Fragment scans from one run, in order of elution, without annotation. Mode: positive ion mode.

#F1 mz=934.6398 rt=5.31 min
415.1751 6
471.2385 8
527.3011 14
563.2291 4
581.2384 9
619.2903 4
637.2997 12
639.4272 3
675.3561 7
693.3639 17
731.4168 11
749.4254 28
805.4896 8
934.6414 100

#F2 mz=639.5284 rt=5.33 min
59.0625 21
184.0804 1
195.0338 4
312.3004 5
445.2756 2
445.4052 2
515.4557 9
524.4631 2
581.4747 1
581.5428 3
581.5644 4
604.5298 6
622.4783 1
639.5267 100

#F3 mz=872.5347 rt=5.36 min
184.0730 15
678.5063 100
872.5332 30

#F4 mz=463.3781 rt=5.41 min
165.0562 6
177.0925 28
179.1053 7
195.0383 11
307.2982 7
333.2355 5
341.0186 7
399.3669 10
403.3722 6
417.3675 12
427.3557 32
445.3641 100
445.3987 6
463.3759 86

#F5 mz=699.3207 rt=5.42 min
146.9809 6
184.0736 31
494.4874 4
516.4753 59
545.4603 2
558.4549 14
558.4947 2
640.4694 100
678.4984 16
678.5175 7
679.5046 3
697.2673 4
697.3195 4
697.5273 8

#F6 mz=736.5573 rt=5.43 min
184.0731 21
311.2578 8
328.2647 1
339.2941 1
340.2933 2
341.2968 1
551.4969 2
595.4726 100
678.5074 78

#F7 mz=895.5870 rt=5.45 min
184.0732 20
683.5449 1
701.5596 100
895.5839 21

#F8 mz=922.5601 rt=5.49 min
184.0737 11
727.5130 2
728.5216 100
922.5527 25

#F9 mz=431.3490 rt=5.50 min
116.9679 13
151.0749 14
165.0533 7
165.0925 11
166.0957 6
167.0693 33
181.0809 5
193.0862 7
195.0360 90
207.0988 9
237.0826 100
305.2099 6
403.3621 7
413.3485 7

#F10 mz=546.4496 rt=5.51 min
55.0577 2
83.0871 3
100.1128 100
133.0921 4
184.0721 4
195.0346 2
259.1694 4
449.3859 5
546.4549 71

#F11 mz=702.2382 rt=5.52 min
86.0978 1
124.9995 3
184.0737 100
185.0768 12
640.4744 1
677.5568 2
684.5507 2
699.5417 5

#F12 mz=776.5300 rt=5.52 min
184.0733 100
223.0635 13
266.9993 13
281.0515 34
297.0832 12
341.0182 30
355.0693 85
371.1012 81
429.0887 44
445.1192 42
503.1072 27
717.4531 10
741.1964 25
758.5667 15

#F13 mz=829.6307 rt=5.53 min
184.0732 55
185.0767 7
339.2901 6
340.2921 4
375.2908 4
376.2913 3
811.6021 100
812.5610 5

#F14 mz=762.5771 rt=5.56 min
184.0736 21
603.5303 2
704.5210 100
744.5511 1
762.5703 23

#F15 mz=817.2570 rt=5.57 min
59.0630 12
184.0726 12
185.0782 2
339.2883 9
340.2905 6
363.2903 12
364.2921 9
476.3080 3
757.4449 2
798.5789 5
798.6038 2
799.6037 13
800.5479 3
817.2555 100

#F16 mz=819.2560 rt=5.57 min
59.0618 7
184.0731 7
339.2820 2
668.4404 2
678.5475 2
704.5190 6
722.0124 3
722.5143 3
760.5906 3
761.5631 4
761.5862 6
800.6085 3
801.6252 2
819.2605 100

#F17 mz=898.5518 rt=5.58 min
184.0739 13
704.5226 100
898.5523 22

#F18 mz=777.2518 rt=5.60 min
184.0730 100
281.0513 22
341.0209 18
342.0203 19
355.0720 49
356.0704 38
371.1006 44
372.1014 46
429.0851 16
430.0880 22
445.1181 18
446.1214 28
504.1032 16
742.1929 26

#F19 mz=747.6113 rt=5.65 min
184.0734 42
606.5313 2
689.5593 100
729.5282 2
729.6011 1
730.5377 3

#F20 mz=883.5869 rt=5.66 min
184.0733 22
283.0191 4
601.5187 1
623.4995 4
689.5586 100
825.5876 1

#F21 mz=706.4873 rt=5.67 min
124.9995 2
184.0732 100
185.0763 33
186.0775 14
322.2149 3
385.2748 9
565.4603 2
704.2710 3

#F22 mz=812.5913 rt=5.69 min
184.0727 21
613.5202 3
626.5284 1
627.5340 66
653.5511 4
752.5148 2
754.5384 100
794.5652 6

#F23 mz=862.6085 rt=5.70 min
184.0727 14
520.5094 1
601.5176 1
602.5215 7
626.5222 1
802.4918 1
804.5546 100
862.6030 21

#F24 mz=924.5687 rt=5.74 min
184.0733 11
730.5361 100
924.5654 20

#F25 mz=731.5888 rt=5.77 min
86.0974 4
124.9997 9
166.0625 2
184.0728 100
184.8499 1
184.9624 5
185.0755 42
476.3135 1
477.3153 2
494.3238 2
495.3268 3
548.4713 2
729.1984 12

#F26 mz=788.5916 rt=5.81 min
184.0742 19
603.5333 12
730.5378 100
770.5682 4
788.5887 23

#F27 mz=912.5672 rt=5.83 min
184.0739 13
627.5374 1
718.5378 100
854.5685 9
912.5613 29

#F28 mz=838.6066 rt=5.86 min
184.0739 15
598.4943 1
651.5359 6
652.5390 9
653.5419 56
739.5117 1
780.5546 100

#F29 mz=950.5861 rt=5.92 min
184.0719 11
756.5541 100
950.5812 25

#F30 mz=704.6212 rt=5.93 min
60.0829 1
86.0976 4
104.1076 1
125.0000 10
166.0621 2
184.0733 100
184.8506 5
184.8668 2
184.9633 8
185.0755 41
503.5013 2
627.4930 2
686.5674 18
702.3223 9

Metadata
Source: Homo sapiens
Method: positive mode QTOF
Material: cultured liver cells
Strain: Huh-7
Project: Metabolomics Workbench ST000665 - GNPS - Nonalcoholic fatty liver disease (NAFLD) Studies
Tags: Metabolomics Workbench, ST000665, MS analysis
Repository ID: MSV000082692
